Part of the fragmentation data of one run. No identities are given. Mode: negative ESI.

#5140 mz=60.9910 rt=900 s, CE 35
60.9911; I=100

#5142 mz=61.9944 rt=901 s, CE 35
60.9911; I=100
61.9863; I=50

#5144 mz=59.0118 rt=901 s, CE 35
57.9736; I=1
59.0118; I=100

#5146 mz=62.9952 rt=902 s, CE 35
61.9863; I=100
62.9953; I=9

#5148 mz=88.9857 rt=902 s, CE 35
60.9911; I=100
73.0093; I=5
88.9857; I=75

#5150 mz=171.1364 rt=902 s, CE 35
96.9575; I=2
99.9237; I=1
127.0740; I=10
171.1365; I=100

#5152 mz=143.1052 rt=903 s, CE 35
78.9977; I=2
83.0114; I=1
99.0427; I=1
99.9234; I=3
143.1053; I=100

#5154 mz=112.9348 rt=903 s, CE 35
68.9936; I=62
79.9551; I=10
112.9349; I=100

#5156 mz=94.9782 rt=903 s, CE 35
76.9678; I=43
94.9783; I=100

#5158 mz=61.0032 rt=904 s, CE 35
60.9911; I=100

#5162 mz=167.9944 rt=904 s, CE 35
68.9936; I=100

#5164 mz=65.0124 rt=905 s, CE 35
63.9904; I=1
64.0046; I=1
65.0124; I=100

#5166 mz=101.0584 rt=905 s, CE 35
56.9937; I=6
60.9910; I=2
61.9863; I=4
101.0585; I=100

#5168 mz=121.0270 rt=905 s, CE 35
93.0323; I=100
94.0356; I=6
121.0271; I=39

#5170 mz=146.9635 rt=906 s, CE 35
61.9863; I=100

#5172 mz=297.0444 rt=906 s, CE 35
92.9990; I=5
149.0071; I=100
150.0064; I=6
223.0255; I=6
264.9821; I=59
265.9825; I=9
281.0135; I=25
282.0136; I=5
282.9927; I=9
297.0446; I=93

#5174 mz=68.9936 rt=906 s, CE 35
68.0119; I=1
68.9936; I=100

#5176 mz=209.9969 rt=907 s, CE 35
68.9935; I=65
69.9139; I=13
82.0506; I=11
112.9349; I=100
117.0640; I=12
121.0270; I=51
138.9851; I=24
151.8989; I=14
166.0517; I=60
166.9908; I=23
170.9848; I=26

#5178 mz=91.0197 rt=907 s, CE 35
59.9653; I=5
74.9886; I=100
75.9599; I=6
91.0198; I=28

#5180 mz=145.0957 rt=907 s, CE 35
102.0542; I=1
145.0958; I=100

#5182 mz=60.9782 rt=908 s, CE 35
60.9911; I=100

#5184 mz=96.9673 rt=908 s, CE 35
78.9568; I=100
96.9673; I=20

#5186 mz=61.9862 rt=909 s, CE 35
60.9910; I=100
61.9863; I=58

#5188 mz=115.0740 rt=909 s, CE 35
59.0116; I=2
71.0116; I=13
79.9550; I=2
81.9508; I=2
83.0116; I=27
115.0740; I=100

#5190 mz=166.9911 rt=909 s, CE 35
68.9936; I=100
166.9910; I=6

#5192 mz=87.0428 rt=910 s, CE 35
52.9312; I=1
87.0429; I=100

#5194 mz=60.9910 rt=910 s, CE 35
60.9911; I=100

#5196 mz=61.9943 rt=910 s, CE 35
60.9911; I=100
61.9863; I=49

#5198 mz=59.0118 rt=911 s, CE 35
57.9737; I=1
59.0118; I=100

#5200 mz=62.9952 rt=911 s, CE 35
61.9863; I=100
62.9953; I=9

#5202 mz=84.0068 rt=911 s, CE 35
62.6345; I=61
65.6113; I=100
70.2888; I=88

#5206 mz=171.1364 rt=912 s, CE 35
96.9577; I=1
127.0741; I=10
128.0770; I=1
171.1365; I=100

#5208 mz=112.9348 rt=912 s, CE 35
68.9936; I=3
79.9551; I=10
112.9349; I=100

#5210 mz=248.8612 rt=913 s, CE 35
73.0273; I=12
75.0429; I=12
112.9349; I=100

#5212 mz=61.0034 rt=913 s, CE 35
60.9911; I=100

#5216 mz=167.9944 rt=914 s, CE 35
68.9936; I=100

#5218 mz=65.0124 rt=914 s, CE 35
63.9905; I=1
64.0046; I=1
65.0124; I=100

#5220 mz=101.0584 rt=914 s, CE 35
56.9938; I=7
60.9910; I=3
101.0584; I=100

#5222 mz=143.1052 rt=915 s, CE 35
79.9551; I=41
143.1052; I=100

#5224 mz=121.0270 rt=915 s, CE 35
93.0323; I=100
94.0356; I=6
121.0271; I=37

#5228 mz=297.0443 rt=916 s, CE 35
149.0070; I=80
150.0067; I=7
223.0258; I=5
264.9819; I=49
265.9831; I=11
281.0134; I=28
282.0144; I=6
282.9930; I=8
297.0444; I=100

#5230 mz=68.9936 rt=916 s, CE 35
59.9749; I=1
68.9936; I=100

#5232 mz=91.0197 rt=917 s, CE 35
59.9653; I=7
74.9885; I=100
75.9600; I=5
75.9881; I=4
91.0198; I=27

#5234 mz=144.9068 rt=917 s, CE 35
79.9551; I=15
80.9629; I=100
144.9067; I=5

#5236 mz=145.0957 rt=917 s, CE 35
79.9551; I=10
80.9629; I=100
145.0958; I=44

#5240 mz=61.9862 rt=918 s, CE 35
60.9911; I=100
61.9863; I=34

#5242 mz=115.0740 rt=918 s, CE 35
71.0117; I=12
79.9550; I=23
81.9510; I=24
83.0116; I=19
115.0741; I=100

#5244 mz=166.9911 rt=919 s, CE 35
68.9936; I=100
166.9912; I=7

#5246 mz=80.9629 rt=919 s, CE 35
79.9551; I=12
80.9146; I=2
80.9629; I=100
80.9837; I=1

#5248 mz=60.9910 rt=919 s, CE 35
60.9911; I=100

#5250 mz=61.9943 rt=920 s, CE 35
60.9911; I=100
61.9863; I=34

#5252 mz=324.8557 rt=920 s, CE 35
112.9349; I=100

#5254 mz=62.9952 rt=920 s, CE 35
61.9863; I=100
62.9953; I=12

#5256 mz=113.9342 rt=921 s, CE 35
79.9552; I=100
81.9512; I=5
113.9342; I=27

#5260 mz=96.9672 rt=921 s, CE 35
78.9568; I=100
96.9674; I=21

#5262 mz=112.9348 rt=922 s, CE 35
68.9937; I=1
79.9551; I=12
112.9349; I=100

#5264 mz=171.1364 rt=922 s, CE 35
127.0739; I=8
171.1365; I=100

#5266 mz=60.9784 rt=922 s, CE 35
60.9911; I=100

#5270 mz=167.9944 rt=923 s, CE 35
68.9936; I=100

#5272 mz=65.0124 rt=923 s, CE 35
63.9905; I=1
64.0046; I=1
65.0124; I=100

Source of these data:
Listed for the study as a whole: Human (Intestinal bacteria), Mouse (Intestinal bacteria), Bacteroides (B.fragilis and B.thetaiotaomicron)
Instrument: Thermo Q-Exactive HF
Material: microbial cells
Method: HILIC-HRMS
Time: 24 h
Treatment: 13C-labelled inulin tracer
Project: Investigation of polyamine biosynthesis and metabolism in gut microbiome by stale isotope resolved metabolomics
